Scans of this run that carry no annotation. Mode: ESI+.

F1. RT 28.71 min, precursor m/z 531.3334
190.174 / 5, 231.163 / 6, 239.173 / 6, 264.249 / 6, 343.353 / 6, 359.238 / 5, 361.363 / 9, 370.287 / 7, 379.298 / 6, 381.699 / 5, 393.344 / 6, 397.257 / 6, 401.151 / 4, 441.356 / 11, 443.360 / 14, 445.927 / 16, 447.341 / 5, 449.083 / 5, 453.431 / 12, 469.304 / 4, 471.466 / 24, 472.318 / 8, 473.367 / 32, 475.333 / 100, 475.940 / 6, 477.749 / 4, 495.287 / 9, 496.242 / 5, 497.449 / 5, 500.842 / 5, 503.543 / 5, 512.481 / 13, 513.537 / 86, 514.504 / 21, 522.270 / 8

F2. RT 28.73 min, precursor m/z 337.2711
81.057 / 6, 83.008 / 7, 94.927 / 9, 99.065 / 5, 109.078 / 9, 123.089 / 12, 137.052 / 9, 151.075 / 10, 153.152 / 5, 163.086 / 5, 165.096 / 6, 178.963 / 8, 181.141 / 8, 183.036 / 4, 191.188 / 5, 193.202 / 10, 235.151 / 6, 239.202 / 8, 261.307 / 4, 263.244 / 10, 265.232 / 5, 277.076 / 17, 279.125 / 9, 281.146 / 6, 291.316 / 13, 295.279 / 5, 301.242 / 39, 306.343 / 4, 307.334 / 24, 309.291 / 5, 319.274 / 100

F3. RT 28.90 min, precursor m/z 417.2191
128.954 / 9, 251.047 / 14, 263.047 / 49, 305.094 / 87, 307.110 / 18, 319.110 / 20, 361.157 / 100, 363.173 / 6, 417.221 / 20

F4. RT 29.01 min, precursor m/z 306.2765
122.078 / 7, 137.953 / 11, 152.114 / 4, 161.994 / 7, 163.066 / 13, 165.160 / 13, 166.164 / 72, 167.099 / 8, 171.085 / 7, 191.050 / 9, 207.203 / 9, 208.087 / 5, 210.199 / 20, 211.078 / 6, 217.086 / 4, 219.234 / 22, 221.023 / 26, 224.197 / 7, 225.172 / 5, 233.263 / 10, 234.152 / 6, 236.097 / 13, 241.010 / 7, 246.197 / 49, 248.011 / 11, 250.281 / 35, 251.145 / 7, 252.175 / 8, 260.318 / 10, 261.196 / 4, 264.178 / 15, 264.810 / 9, 277.128 / 5, 278.909 / 18, 288.270 / 100, 289.220 / 28

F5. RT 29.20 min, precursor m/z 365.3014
109.077 / 8, 111.052 / 5, 113.126 / 4, 123.034 / 9, 149.131 / 4, 151.157 / 7, 165.092 / 5, 177.152 / 5, 189.127 / 8, 193.108 / 5, 219.221 / 7, 249.132 / 4, 253.164 / 8, 263.099 / 16, 277.312 / 13, 281.116 / 6, 297.221 / 5, 305.122 / 16, 307.228 / 22, 309.260 / 6, 321.174 / 5, 323.282 / 9, 329.390 / 18, 347.295 / 100, 348.374 / 13

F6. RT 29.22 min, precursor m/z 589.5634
270.135 / 7, 306.261 / 100, 311.353 / 14, 459.258 / 9, 489.392 / 7, 499.483 / 7, 503.436 / 6, 504.396 / 11, 513.504 / 5, 528.534 / 5, 529.396 / 28, 531.438 / 7, 543.601 / 7, 545.582 / 10, 553.407 / 6, 554.568 / 5, 555.516 / 9, 571.580 / 40, 572.505 / 34, 573.484 / 19, 589.555 / 42

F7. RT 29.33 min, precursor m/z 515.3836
203.071 / 6, 321.378 / 10, 323.317 / 5, 332.198 / 4, 359.436 / 5, 365.366 / 5, 374.246 / 7, 377.327 / 4, 385.296 / 6, 391.272 / 4, 395.424 / 6, 397.388 / 5, 402.273 / 5, 420.452 / 8, 427.341 / 13, 430.165 / 13, 431.269 / 9, 455.186 / 12, 456.453 / 10, 457.368 / 18, 458.323 / 9, 459.401 / 27, 469.683 / 6, 479.447 / 7, 480.385 / 9, 497.413 / 100, 498.454 / 19, 506.541 / 6

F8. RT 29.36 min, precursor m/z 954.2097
121.102 / 8, 177.164 / 9, 195.174 / 11, 340.005 / 100, 747.489 / 11, 769.224 / 5, 775.422 / 4

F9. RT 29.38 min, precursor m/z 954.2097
340.044 / 16, 580.232 / 100, 598.260 / 41, 834.669 / 6, 867.648 / 5, 936.177 / 7, 936.955 / 5

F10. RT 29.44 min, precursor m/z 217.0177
111.067 / 6, 114.059 / 7, 115.025 / 6, 132.909 / 8, 155.064 / 53, 156.973 / 100, 157.852 / 18, 159.151 / 6, 161.038 / 5, 173.005 / 29, 175.115 / 10, 175.962 / 22, 180.194 / 6, 189.025 / 6, 198.151 / 10, 199.010 / 53, 199.954 / 4

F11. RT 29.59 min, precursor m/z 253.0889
59.078 / 19, 97.008 / 5, 111.135 / 4, 113.034 / 6, 123.081 / 4, 138.138 / 5, 139.164 / 6, 151.085 / 5, 165.126 / 9, 169.105 / 6, 178.158 / 8, 189.210 / 6, 193.008 / 36, 195.016 / 48, 196.129 / 14, 207.227 / 12, 210.207 / 6, 211.057 / 58, 217.210 / 19, 235.206 / 100, 236.263 / 15

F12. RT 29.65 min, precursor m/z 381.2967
123.060 / 9, 137.040 / 9, 151.108 / 6, 209.040 / 4, 268.233 / 6, 269.198 / 6, 279.329 / 4, 297.272 / 8, 315.319 / 11, 317.349 / 6, 319.197 / 6, 321.281 / 14, 323.242 / 4, 325.240 / 8, 335.358 / 7, 338.337 / 7, 339.339 / 11, 345.323 / 14, 363.322 / 100

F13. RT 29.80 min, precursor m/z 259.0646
76.084 / 7, 85.077 / 8, 99.108 / 10, 111.053 / 27, 113.142 / 5, 135.105 / 12, 140.101 / 7, 156.992 / 14, 159.061 / 15, 163.168 / 4, 165.108 / 11, 174.129 / 7, 184.819 / 27, 199.142 / 84, 200.926 / 9, 202.110 / 20, 213.031 / 5, 216.099 / 14, 217.054 / 73, 231.195 / 10, 241.152 / 100, 242.291 / 48, 249.765 / 23

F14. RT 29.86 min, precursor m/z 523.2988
116.972 / 26, 193.029 / 15, 221.152 / 18, 297.201 / 6, 309.223 / 8, 325.214 / 47, 401.258 / 100, 505.418 / 17

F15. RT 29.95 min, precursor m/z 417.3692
123.075 / 6, 151.016 / 5, 165.010 / 7, 177.142 / 4, 189.110 / 4, 193.131 / 4, 205.139 / 5, 207.169 / 5, 245.261 / 7, 249.218 / 8, 259.148 / 4, 267.195 / 5, 287.253 / 9, 289.133 / 5, 293.160 / 7, 297.210 / 5, 305.355 / 5, 331.837 / 6, 332.653 / 5, 333.373 / 5, 347.317 / 5, 355.432 / 11, 357.314 / 4, 359.274 / 14, 360.216 / 5, 361.223 / 49, 363.248 / 4, 373.437 / 8, 375.220 / 6, 382.257 / 9, 389.480 / 11, 399.425 / 100, 400.381 / 23

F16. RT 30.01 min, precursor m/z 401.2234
311.318 / 8, 312.354 / 4, 345.195 / 100, 346.141 / 9, 355.321 / 5, 382.425 / 7, 383.366 / 24, 384.427 / 4

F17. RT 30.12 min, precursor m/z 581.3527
195.159 / 6, 251.223 / 7, 275.040 / 8, 289.228 / 6, 337.289 / 6, 367.338 / 8, 395.381 / 6, 401.940 / 6, 403.005 / 5, 425.211 / 6, 449.525 / 6, 481.900 / 10, 489.202 / 5, 496.004 / 10, 496.920 / 9, 499.172 / 4, 505.484 / 6, 507.494 / 11, 518.494 / 8, 519.450 / 6, 520.457 / 26, 521.450 / 43, 522.602 / 4, 523.316 / 4, 525.489 / 13, 537.215 / 8, 539.409 / 8, 543.248 / 12, 545.318 / 17, 546.517 / 5, 562.788 / 20, 563.512 / 100, 564.446 / 21, 565.224 / 15, 570.936 / 4, 572.843 / 12

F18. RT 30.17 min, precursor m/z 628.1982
207.056 / 5, 223.025 / 42, 224.981 / 4, 267.016 / 4, 297.099 / 4, 341.286 / 29, 342.338 / 6, 355.145 / 44, 371.080 / 100, 383.297 / 4, 403.201 / 4, 415.369 / 5, 429.068 / 5, 439.403 / 10, 445.157 / 37, 504.491 / 5, 516.623 / 5, 540.325 / 4, 543.118 / 12, 568.440 / 9, 569.491 / 17, 570.663 / 5, 593.246 / 23, 598.050 / 6, 609.686 / 16, 610.534 / 23, 611.423 / 22

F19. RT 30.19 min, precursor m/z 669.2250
229.197 / 18, 295.333 / 44, 311.273 / 23, 313.305 / 23, 329.273 / 22, 340.030 / 23, 374.459 / 26, 411.475 / 20, 425.288 / 33, 473.414 / 18, 486.423 / 18, 527.599 / 12, 557.489 / 24, 558.128 / 17, 559.346 / 15, 567.322 / 18, 569.469 / 17, 571.519 / 89, 584.302 / 33, 585.072 / 13, 586.392 / 19, 587.949 / 12, 596.453 / 11, 609.544 / 28, 610.401 / 20, 611.509 / 40, 625.442 / 30, 627.375 / 15, 628.706 / 22, 634.711 / 17, 639.302 / 27, 643.063 / 22, 650.589 / 65, 651.550 / 100, 652.444 / 44, 660.485 / 22

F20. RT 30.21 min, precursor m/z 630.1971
208.999 / 7, 223.035 / 27, 224.092 / 11, 225.118 / 16, 281.068 / 6, 341.283 / 13, 342.241 / 8, 355.163 / 18, 356.110 / 14, 357.254 / 28, 371.164 / 54, 372.126 / 22, 373.089 / 100, 424.371 / 6, 431.321 / 6, 445.251 / 12, 446.220 / 9, 447.216 / 32, 525.401 / 8, 542.500 / 13, 543.410 / 10, 545.152 / 29, 546.023 / 7, 569.241 / 18, 570.420 / 15, 571.509 / 11, 572.631 / 9, 573.432 / 8, 586.402 / 11, 592.487 / 7, 594.123 / 12, 595.151 / 71, 599.677 / 8, 611.677 / 36, 612.677 / 80, 613.554 / 43

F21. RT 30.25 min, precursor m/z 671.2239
292.097 / 8, 309.210 / 10, 330.674 / 8, 338.387 / 11, 386.270 / 19, 398.429 / 9, 399.289 / 15, 400.097 / 10, 442.661 / 14, 477.262 / 18, 479.467 / 12, 491.474 / 10, 493.249 / 10, 523.518 / 8, 534.516 / 9, 546.751 / 10, 547.514 / 19, 551.587 / 43, 558.262 / 12, 571.441 / 17, 573.638 / 75, 583.521 / 15, 586.154 / 79, 587.341 / 25, 589.192 / 16, 591.400 / 11, 611.352 / 34, 613.629 / 13, 625.904 / 26, 627.015 / 9, 636.559 / 12, 638.026 / 9, 639.773 / 9, 652.779 / 44, 653.667 / 100, 654.710 / 58

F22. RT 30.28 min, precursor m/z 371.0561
129.003 / 5, 195.007 / 8, 259.207 / 11, 295.102 / 4, 328.991 / 30, 352.391 / 22, 353.353 / 23, 354.324 / 6, 355.113 / 100

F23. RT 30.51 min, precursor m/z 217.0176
107.043 / 4, 115.006 / 6, 128.926 / 6, 155.046 / 19, 155.940 / 10, 157.114 / 100, 158.060 / 12, 173.178 / 65, 175.097 / 8, 176.159 / 15, 198.194 / 15, 199.214 / 28

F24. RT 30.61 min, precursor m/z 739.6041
195.096 / 11, 273.694 / 14, 329.302 / 73, 330.193 / 9, 347.415 / 10, 357.283 / 9, 381.377 / 8, 429.348 / 11, 433.276 / 36, 434.423 / 13, 437.062 / 13, 455.255 / 63, 487.557 / 9, 507.497 / 7, 519.514 / 9, 545.378 / 11, 550.408 / 8, 552.496 / 8, 573.856 / 13, 651.526 / 20, 654.586 / 7, 655.427 / 28, 667.448 / 8, 677.760 / 10, 679.607 / 27, 680.526 / 33, 681.791 / 33, 689.685 / 7, 695.420 / 14, 703.618 / 91, 706.809 / 11, 719.657 / 12, 721.593 / 44, 722.484 / 30, 723.507 / 16, 739.613 / 100

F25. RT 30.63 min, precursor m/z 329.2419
136.953 / 14, 174.940 / 11, 181.056 / 6, 182.954 / 26, 189.120 / 6, 195.056 / 9, 195.922 / 4, 197.058 / 21, 203.125 / 12, 205.259 / 9, 209.138 / 6, 213.079 / 7, 217.146 / 7, 250.959 / 39, 252.991 / 75, 255.123 / 57, 267.325 / 13, 268.276 / 10, 269.229 / 10, 271.176 / 13, 273.260 / 10, 281.338 / 4, 283.256 / 7, 284.336 / 9, 298.354 / 67, 311.264 / 100, 312.182 / 31

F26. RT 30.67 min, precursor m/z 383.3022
109.082 / 7, 137.034 / 4, 183.183 / 5, 197.131 / 6, 239.128 / 7, 251.138 / 9, 266.967 / 4, 281.213 / 7, 295.178 / 10, 300.684 / 4, 305.299 / 5, 309.309 / 7, 317.322 / 5, 323.222 / 100, 324.287 / 16, 327.172 / 5, 340.384 / 5, 341.343 / 14, 347.333 / 8, 354.351 / 23, 355.399 / 33, 365.307 / 55, 366.219 / 12, 374.690 / 5

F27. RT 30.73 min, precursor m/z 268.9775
109.053 / 9, 123.059 / 9, 127.096 / 10, 181.127 / 4, 185.234 / 6, 186.946 / 18, 195.138 / 5, 209.228 / 10, 211.094 / 7, 213.137 / 5, 223.168 / 11, 225.203 / 6, 227.133 / 6, 233.160 / 24, 250.199 / 11, 251.119 / 100, 252.157 / 6

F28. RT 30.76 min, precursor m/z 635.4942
329.243 / 100

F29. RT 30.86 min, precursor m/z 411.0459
216.993 / 100, 329.255 / 36, 351.245 / 5, 392.394 / 7, 393.266 / 11

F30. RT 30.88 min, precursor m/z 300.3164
75.990 / 6, 121.123 / 5, 139.151 / 12, 143.941 / 6, 164.195 / 4, 184.100 / 6, 196.075 / 13, 198.071 / 4, 208.201 / 11, 213.207 / 11, 240.095 / 19, 241.213 / 8, 243.144 / 4, 254.255 / 7, 255.294 / 7, 258.319 / 13, 264.238 / 7, 265.215 / 13, 268.238 / 10, 282.283 / 99, 283.187 / 100, 283.909 / 11

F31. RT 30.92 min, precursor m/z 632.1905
227.159 / 10, 325.209 / 20, 347.217 / 27, 348.169 / 23, 349.042 / 9, 357.232 / 9, 373.206 / 20, 374.275 / 10, 375.253 / 23, 447.247 / 10, 448.449 / 10, 449.335 / 10, 455.371 / 9, 495.380 / 9, 511.465 / 10, 520.572 / 10, 522.700 / 15, 529.657 / 11, 533.467 / 10, 544.642 / 14, 546.586 / 19, 547.369 / 29, 548.565 / 11, 551.293 / 10, 555.695 / 12, 557.626 / 12, 571.399 / 25, 572.562 / 24, 573.614 / 55, 574.547 / 26, 585.803 / 10, 588.823 / 37, 597.495 / 61, 613.691 / 94, 614.727 / 100, 615.510 / 22

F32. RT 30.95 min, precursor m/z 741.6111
330.357 / 12, 331.169 / 6, 403.344 / 10, 437.235 / 18, 456.095 / 13, 457.194 / 30, 458.119 / 8, 460.447 / 6, 485.452 / 7, 494.316 / 9, 547.488 / 8, 559.378 / 10, 567.452 / 8, 579.795 / 7, 586.923 / 8, 597.656 / 7, 617.705 / 8, 623.981 / 8, 643.641 / 15, 656.733 / 22, 659.259 / 6, 667.489 / 25, 679.541 / 8, 681.585 / 100, 682.602 / 45, 683.507 / 18, 684.348 / 6, 697.244 / 9, 698.187 / 6, 703.493 / 28, 705.485 / 12, 706.786 / 14, 707.675 / 8, 711.723 / 10, 723.568 / 81, 724.543 / 25

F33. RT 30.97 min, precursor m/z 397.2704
95.012 / 6, 109.011 / 8, 111.093 / 5, 123.072 / 14, 124.035 / 7, 125.048 / 6, 137.109 / 10, 165.171 / 7, 194.218 / 10, 207.127 / 10, 209.071 / 10, 253.275 / 6, 267.233 / 5, 281.195 / 5, 298.367 / 6, 299.331 / 10, 309.122 / 5, 313.272 / 6, 315.179 / 5, 319.355 / 10, 323.240 / 26, 331.348 / 4, 335.346 / 4, 337.202 / 25, 338.252 / 21, 339.248 / 15, 341.321 / 5, 351.345 / 23, 355.349 / 22, 361.406 / 14, 363.338 / 5, 366.435 / 5, 369.404 / 21, 379.311 / 100, 380.330 / 24, 388.158 / 6

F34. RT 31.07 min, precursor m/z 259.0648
90.077 / 6, 121.043 / 33, 127.940 / 12, 131.176 / 35, 135.034 / 77, 145.174 / 7, 147.051 / 10, 149.011 / 10, 152.111 / 18, 154.978 / 10, 156.987 / 36, 163.104 / 48, 168.075 / 8, 171.100 / 25, 173.187 / 32, 175.181 / 16, 177.116 / 40, 182.189 / 25, 185.091 / 37, 196.131 / 7, 199.087 / 41, 200.016 / 17, 201.068 / 11, 202.179 / 32, 203.204 / 26, 209.058 / 15, 215.178 / 9, 217.045 / 45, 223.221 / 23, 225.003 / 21, 227.249 / 36, 231.266 / 89, 237.189 / 26, 240.166 / 12, 241.194 / 100, 242.106 / 37

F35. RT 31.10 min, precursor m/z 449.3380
123.051 / 4, 295.271 / 5, 329.308 / 9, 375.373 / 6, 387.359 / 6, 389.359 / 27, 391.332 / 15, 393.408 / 5, 403.440 / 6, 408.314 / 15, 413.438 / 11, 430.790 / 11, 431.474 / 100, 432.430 / 12

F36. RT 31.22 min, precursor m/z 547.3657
164.904 / 8, 240.938 / 4, 263.095 / 6, 285.261 / 9, 329.349 / 7, 347.407 / 4, 353.287 / 7, 403.194 / 6, 411.335 / 11, 416.114 / 5, 446.429 / 7, 447.272 / 4, 459.414 / 7, 460.188 / 4, 461.521 / 7, 463.273 / 10, 471.486 / 5, 473.459 / 6, 487.394 / 42, 488.369 / 5, 489.417 / 36, 501.482 / 4, 503.406 / 9, 510.093 / 7, 511.583 / 18, 528.721 / 25, 529.543 / 100, 530.443 / 61, 535.945 / 13

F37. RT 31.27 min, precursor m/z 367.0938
83.048 / 5, 97.062 / 6, 111.143 / 5, 123.007 / 10, 137.167 / 9, 139.080 / 6, 154.907 / 5, 165.150 / 8, 179.081 / 6, 226.215 / 6, 240.289 / 5, 254.275 / 13, 265.115 / 7, 267.296 / 6, 268.303 / 9, 269.269 / 9, 279.117 / 6, 282.269 / 15, 293.284 / 12, 297.332 / 6, 306.284 / 5, 307.171 / 13, 308.381 / 7, 309.061 / 53, 310.307 / 13, 311.327 / 9, 321.341 / 7, 325.390 / 5, 330.314 / 5, 331.373 / 18, 338.405 / 14, 339.334 / 12, 340.128 / 17, 348.307 / 34, 349.297 / 100, 350.272 / 5

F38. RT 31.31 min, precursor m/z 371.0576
128.986 / 8, 147.065 / 6, 194.912 / 33, 241.092 / 5, 259.177 / 10, 269.028 / 8, 282.966 / 6, 287.085 / 4, 289.026 / 5, 294.926 / 17, 311.174 / 17, 325.354 / 10, 328.991 / 100, 340.409 / 39, 341.369 / 12, 353.291 / 48, 354.272 / 6, 355.093 / 18

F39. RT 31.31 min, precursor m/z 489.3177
321.125 / 18, 377.188 / 100, 433.250 / 22

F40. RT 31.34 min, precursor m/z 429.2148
98.984 / 11, 128.954 / 1, 135.080 / 1, 142.942 / 1, 147.065 / 2, 149.045 / 3, 164.920 / 1, 177.090 / 1, 192.188 / 1, 208.953 / 6, 309.278 / 3, 311.291 / 1, 312.304 / 1, 317.085 / 17, 329.242 / 2, 339.324 / 1, 341.018 / 9, 355.259 / 1, 359.029 / 9, 361.963 / 2, 368.219 / 1, 370.964 / 4, 371.958 / 6, 429.211 / 100

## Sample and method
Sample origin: Homo sapiens
MS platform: LTQ Orbitrap Velos
Preparation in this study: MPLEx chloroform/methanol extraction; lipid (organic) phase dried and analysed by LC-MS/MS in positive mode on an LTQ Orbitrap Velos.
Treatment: mock infection
Time: 0 hours
Method: lipidomics, positive mode
Material: Calu-3 2B4 cells
Data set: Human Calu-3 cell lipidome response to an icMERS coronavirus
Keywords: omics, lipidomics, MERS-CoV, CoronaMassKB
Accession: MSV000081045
